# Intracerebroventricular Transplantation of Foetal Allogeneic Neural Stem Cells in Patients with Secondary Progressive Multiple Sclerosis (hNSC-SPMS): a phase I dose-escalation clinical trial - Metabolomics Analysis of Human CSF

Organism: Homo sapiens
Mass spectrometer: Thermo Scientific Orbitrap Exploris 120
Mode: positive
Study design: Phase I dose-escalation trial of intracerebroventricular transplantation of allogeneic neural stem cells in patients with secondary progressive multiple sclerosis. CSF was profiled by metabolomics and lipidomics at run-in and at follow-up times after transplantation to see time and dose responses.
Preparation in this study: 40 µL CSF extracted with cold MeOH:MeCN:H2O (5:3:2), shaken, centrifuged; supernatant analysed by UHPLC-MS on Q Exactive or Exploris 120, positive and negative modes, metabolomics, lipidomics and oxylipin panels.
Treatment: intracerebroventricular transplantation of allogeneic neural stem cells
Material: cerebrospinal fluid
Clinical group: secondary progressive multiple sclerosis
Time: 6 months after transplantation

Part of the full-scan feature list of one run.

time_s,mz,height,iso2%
192,764.1597,5.1e4,46
192,354.8948,4.0e4,-
193,781.1883,2.9e5,48
193,760.8224,4.3e4,-
193,880.8270,3.6e4,-
193,776.2328,6.9e4,-
193,490.8694,4.1e4,-
193,432.9180,4.1e4,-
193,634.8764,2.7e5,-
193,472.9021,2.4e5,-
193,420.8851,1.4e5,-
193,906.8264,8.1e4,-
193,692.8351,6.5e4,-
193,777.2332,5.6e4,29
193,785.1648,5.1e4,-
193,474.9400,4.9e4,-
193,784.1667,4.6e4,-
193,124.0871,3.2e5,-
193,83.0605,2.5e5,-
193,635.0725,2.4e5,45
193,912.1977,1.6e5,64
193,363.9298,8.9e4,-
193,242.9255,3.7e4,-
194,566.8889,4.9e5,-
194,352.8976,1.1e5,-
194,676.8647,8.5e4,-
194,597.1167,7.7e4,-
194,642.1750,7.4e4,37
194,624.8476,6.0e4,-
194,687.0857,4.8e4,32
194,326.8768,4.8e4,-
194,917.1530,1.4e5,73
194,488.8727,1.1e5,-
194,579.1059,5.8e4,-
194,845.1127,6.9e4,-
194,663.1402,4.9e4,-
194,521.2036,2.0e5,16
195,426.2181,2.6e5,-
195,709.1484,6.9e4,41
195,854.2092,3.7e4,-
195,859.1648,2.3e5,56
195,248.1476,7.8e4,-
195,703.1174,3.4e5,36
195,657.1127,1.7e5,37
195,639.1011,1.6e5,35
195,140.0683,1.6e5,-
195,725.0992,1.1e5,42
195,381.2976,5.0e4,-
195,267.2682,4.4e4,-
195,861.0741,4.3e4,46
195,437.1935,3.6e4,-
196,630.1746,4.2e5,29
196,479.3708,1.1e5,-
196,567.0614,5.4e4,-
196,114.0735,5.3e4,-
196,595.1374,9.0e4,-
196,935.1630,5.7e4,64
196,853.0536,5.0e4,40
196,763.0841,4.0e5,51
196,785.0660,1.4e5,38
196,655.1041,1.1e5,-
196,717.0787,9.5e4,32
196,778.2121,8.6e4,42
197,783.1674,3.4e5,54
197,110.5217,4.0e4,-
197,663.1402,1.8e5,40
197,715.1541,9.7e4,29
197,670.2425,5.1e5,30
197,664.2859,2.4e5,29
197,89.5068,1.1e5,-
198,124.0870,5.3e5,-
198,83.0605,2.5e5,-
198,87.0917,1.8e5,-
198,101.0712,7.9e4,-
198,846.1143,6.9e4,-
198,556.8597,5.9e4,-
198,521.2036,5.5e4,-
198,692.8364,5.4e4,-
198,660.2220,1.5e5,-
198,676.8648,1.0e5,-
198,359.0284,6.9e4,-
199,614.1653,5.4e5,-
199,655.2116,4.8e5,-
199,308.0257,4.2e5,-
199,429.0889,3.6e5,-
199,373.0807,3.2e5,-
199,322.0779,2.7e5,-
199,158.4125,2.5e5,-
199,622.0967,2.5e5,-
199,375.0950,2.3e5,-
199,603.1041,2.3e5,-
199,298.0818,2.1e5,-
199,207.0322,2.0e5,-
199,73.0465,1.8e5,-
199,242.0737,1.8e5,-
199,225.0429,1.7e5,-
199,250.0557,1.2e5,-
199,618.1272,6.7e5,31
199,769.1255,5.2e5,59
199,264.0903,4.1e5,-
